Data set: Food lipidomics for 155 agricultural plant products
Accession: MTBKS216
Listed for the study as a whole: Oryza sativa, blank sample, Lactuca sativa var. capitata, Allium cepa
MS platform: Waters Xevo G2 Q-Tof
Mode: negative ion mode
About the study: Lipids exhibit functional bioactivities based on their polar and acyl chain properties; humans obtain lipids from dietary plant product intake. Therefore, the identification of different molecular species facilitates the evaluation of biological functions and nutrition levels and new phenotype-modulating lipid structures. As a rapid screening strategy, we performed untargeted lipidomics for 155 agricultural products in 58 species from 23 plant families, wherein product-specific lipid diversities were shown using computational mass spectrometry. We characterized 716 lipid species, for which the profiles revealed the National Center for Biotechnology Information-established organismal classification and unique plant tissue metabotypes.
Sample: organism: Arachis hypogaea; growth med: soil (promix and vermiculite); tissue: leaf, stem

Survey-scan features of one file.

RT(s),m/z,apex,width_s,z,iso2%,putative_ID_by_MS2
6,176.8441,1.3e3,12,-,-,
14,341.1089,5.3e3,5,1,-,
15,179.0570,1.9e3,3,-,-,
15,595.1311,1.5e3,6,1,-,
15,373.1399,1.2e3,6,-,-,
15,145.0154,9.8e2,4,-,-,
15,342.1081,9.7e2,7,-,-,
16,112.9880,6.7e3,6,-,-,
16,157.0625,2.1e3,7,-,-,
16,111.0093,1.7e3,4,-,-,
16,447.1815,1.4e3,6,-,-,
16,463.0893,1.3e3,8,-,-,
16,401.1738,1.2e3,6,-,-,
16,113.0258,1.1e3,4,-,-,
16,243.0620,1.0e3,5,-,-,
16,128.9615,1.0e3,6,-,-,
16,158.9774,9.9e2,4,-,-,
17,173.0096,2.6e4,6,-,-,
17,142.9987,1.3e4,6,1,-,
17,137.0246,8.9e3,6,-,-,
17,299.0565,4.2e3,5,-,-,
17,129.0206,2.5e3,6,-,-,
17,175.0261,2.3e3,4,-,-,
17,271.0650,1.2e3,5,-,-,
17,114.9908,1.2e3,7,-,-,
17,317.0689,1.2e3,5,-,-,
18,285.0783,8.8e3,5,-,-,
18,191.0553,4.1e3,5,1,34,
18,329.0678,2.0e3,6,-,-,
18,301.0701,1.8e3,5,-,-,
18,100.9344,1.2e3,8,-,-,
20,421.2082,4.5e3,7,-,-,
21,171.1027,2.4e3,6,-,-,
21,178.8421,2.3e3,80,-,-,
21,176.8440,1.5e3,11,-,-,
21,180.8411,1.1e3,16,-,-,
22,297.0756,2.1e3,8,-,-,
22,447.2265,1.3e3,6,1,-,
22,299.0926,3.9e4,8,1,-,C17H15O5-
23,267.0664,2.8e4,8,1,-,
25,315.0876,2.7e3,9,-,-,
26,313.0708,3.3e3,11,-,-,
30,284.0660,9.6e2,8,-,-,
32,283.0618,5.3e3,8,-,-,
33,284.0615,1.0e3,2,-,-,
34,325.1430,1.0e3,8,1,-,
40,221.8395,1.5e3,2,-,-,
42,180.8410,1.3e3,2,-,-,
42,219.8449,1.7e3,20,-,-,
45,309.2075,1.6e3,7,-,-,
47,221.8424,1.1e3,3,-,-,
49,195.8083,1.1e3,2,-,-,
49,321.1158,9.6e2,2,-,-,
50,221.8425,1.3e3,3,-,-,
52,291.1973,1.4e3,8,1,-,
58,180.8395,1.1e3,10,-,-,
63,176.8429,1.6e3,25,-,-,
64,221.8437,1.2e3,7,-,-,
70,293.2121,3.8e3,6,-,-,
71,221.8391,9.9e2,3,-,-,
73,219.8450,1.8e3,25,-,-,
75,197.8077,9.6e2,7,-,-,
75,721.3620,1.0e3,4,-,-,
77,176.8427,1.5e3,9,-,-,
78,221.8428,1.0e3,10,-,-,
84,197.8082,1.0e3,4,-,-,
85,197.8051,1.1e3,3,-,-,
85,219.8448,1.6e3,16,-,-,
86,180.8399,1.4e3,2,-,-,
86,158.9747,1.0e3,2,-,-,
87,100.9320,1.1e3,3,-,-,
88,295.2265,2.4e3,6,-,-,
91,559.3105,8.8e3,5,1,7,
91,549.2849,2.0e3,6,-,-,
91,513.3076,2.0e3,5,1,-,
91,576.3019,1.4e3,4,-,-,
91,100.9343,1.1e3,5,-,-,
94,197.8095,1.5e3,11,-,-,
97,564.3268,9.6e2,2,-,-,
98,221.8416,1.1e3,17,-,-,
101,178.8422,2.0e3,13,-,-,
104,476.2775,1.5e3,4,-,-,
105,199.8052,1.5e3,3,-,-,
108,561.3258,1.7e3,4,-,-,
108,485.2820,1.4e4,4,1,6,
112,219.8444,1.5e3,4,-,-,
115,176.8431,1.7e3,27,-,-,
116,452.2788,2.9e3,4,1,-,
116,540.3306,1.4e3,3,-,-,
117,180.8398,1.3e3,8,-,-,
118,540.3372,1.4e3,2,-,-,
119,195.8113,1.3e3,9,-,-,
119,257.8238,1.1e3,2,-,-,
119,478.1202,1.1e3,2,-,-,
119,885.4870,3.6e3,4,1,-,
119,219.8452,1.9e3,15,-,-,
120,178.8417,2.7e3,14,-,-,
120,476.1220,1.6e3,4,1,-,
120,197.8071,2.0e3,5,-,-,
121,158.9768,1.0e3,2,-,-,
122,158.9745,1.5e3,3,-,-,
123,658.4098,1.1e3,2,-,-,
124,100.9325,1.5e3,9,-,-,
125,144.9262,1.0e3,2,-,-,
126,180.8404,9.7e2,5,-,-,
126,197.8059,1.4e3,4,-,-,
126,221.8437,1.3e3,6,-,-,
131,610.3751,1.4e4,5,1,8,
131,493.2949,3.0e3,5,1,-,
131,550.3511,1.8e3,5,-,-,
134,786.4361,1.3e3,4,-,-,
134,723.4363,3.0e4,4,1,13,
134,823.3637,1.5e3,3,-,-,
135,197.8089,1.7e3,10,-,-,
136,195.8122,1.6e3,8,-,-,
137,178.8444,2.0e3,3,-,-,
138,478.1385,1.0e3,3,-,-,
138,660.4257,2.3e3,4,1,27,
140,743.4137,1.5e3,3,-,-,
140,753.4438,4.5e3,3,1,27,
140,770.4564,3.1e3,5,-,-,
140,771.4467,1.3e3,2,-,-,
143,377.1432,1.9e3,4,-,-,
143,221.8418,1.3e3,6,-,-,
143,438.0603,1.3e3,3,-,-,
143,277.2178,2.3e4,3,1,3,
143,219.8436,1.6e3,3,-,-,
143,440.0537,1.4e3,2,-,-,
143,396.1153,1.3e3,2,-,-,
144,863.5037,1.6e3,3,1,-,
144,658.4159,1.2e3,5,-,-,
145,782.4628,2.1e3,3,1,15,
145,180.8408,1.2e3,10,-,-,
146,645.4179,4.1e3,4,1,22,
146,219.8472,1.2e3,3,-,-,
148,725.4502,2.0e3,3,-,-,
148,636.4250,6.3e3,4,1,18,
150,219.8443,1.3e3,3,-,-,
150,747.4649,2.6e3,3,1,-,
151,746.4640,5.4e3,3,-,-,
152,652.4212,2.9e3,3,1,-,
152,635.3953,1.6e3,2,-,-,
153,176.8471,1.1e3,2,-,-,
154,635.4092,1.4e3,4,-,-,
154,158.9754,1.3e3,22,-,-,
155,851.5161,1.0e3,7,-,-,
155,634.4099,2.7e3,5,-,-,
158,784.4799,5.5e3,4,1,12,
159,195.8098,1.3e3,7,-,-,
159,701.4520,1.3e3,2,-,-,
160,380.1614,1.5e3,3,-,-,
161,279.2334,2.4e4,3,1,3,
161,379.1557,1.7e3,3,-,-,
163,219.8450,1.5e3,9,-,-,
163,997.5797,1.2e3,6,-,-,
163,967.5589,1.2e3,4,1,-,
167,848.5261,1.7e3,4,-,-,
168,760.4783,1.0e4,3,1,-,C39H71NO11P-
168,176.8415,1.3e3,2,-,-,
170,197.8104,1.0e3,7,-,-,
171,100.9337,2.3e3,7,-,-,
171,664.4595,1.4e3,4,-,-,
173,158.9754,1.3e3,6,-,-,
173,355.1582,1.2e3,2,-,-,
174,255.2330,3.5e3,3,1,-,
174,856.5368,1.8e3,4,-,-,
174,176.8432,1.5e3,24,-,-,
174,219.8449,1.4e3,10,-,-,
176,831.5003,1.4e3,3,-,-,
177,841.4879,1.7e3,3,-,-,
177,868.5066,1.3e3,4,1,-,
177,851.5157,3.1e3,4,-,-,
177,774.4935,2.4e3,4,1,14,
177,805.5120,2.4e3,3,-,-,
177,833.5065,1.3e3,6,-,-,
178,852.5157,3.0e3,5,1,-,
178,825.4926,2.2e3,4,1,-,
178,835.5223,5.4e3,4,1,19,
179,787.5030,1.3e3,4,1,-,
179,789.5186,1.9e3,3,-,-,
179,281.2471,1.8e3,3,1,-,
179,219.8474,1.4e3,2,-,-,
179,827.4902,1.2e3,3,-,-,
180,841.4862,1.1e3,1,-,-,
181,219.8411,1.3e3,2,-,-,
182,219.8480,1.3e3,3,-,-,
184,221.8432,1.2e3,4,-,-,
185,858.5518,3.9e3,4,1,20,
186,842.5647,1.6e3,3,-,-,
187,158.9776,1.5e3,4,-,-,
188,825.4885,1.4e3,2,-,-,
188,734.4761,1.3e3,5,-,-,
188,788.5074,2.8e3,3,-,-,
188,835.5247,2.4e3,4,1,32,
189,176.8420,1.4e3,35,-,-,
189,158.9743,1.5e3,15,-,-,
189,219.8448,1.0e3,8,-,-,
190,619.4211,4.1e3,3,1,-,
193,837.4842,5.2e4,4,1,20,
193,197.8083,1.2e3,7,-,-,
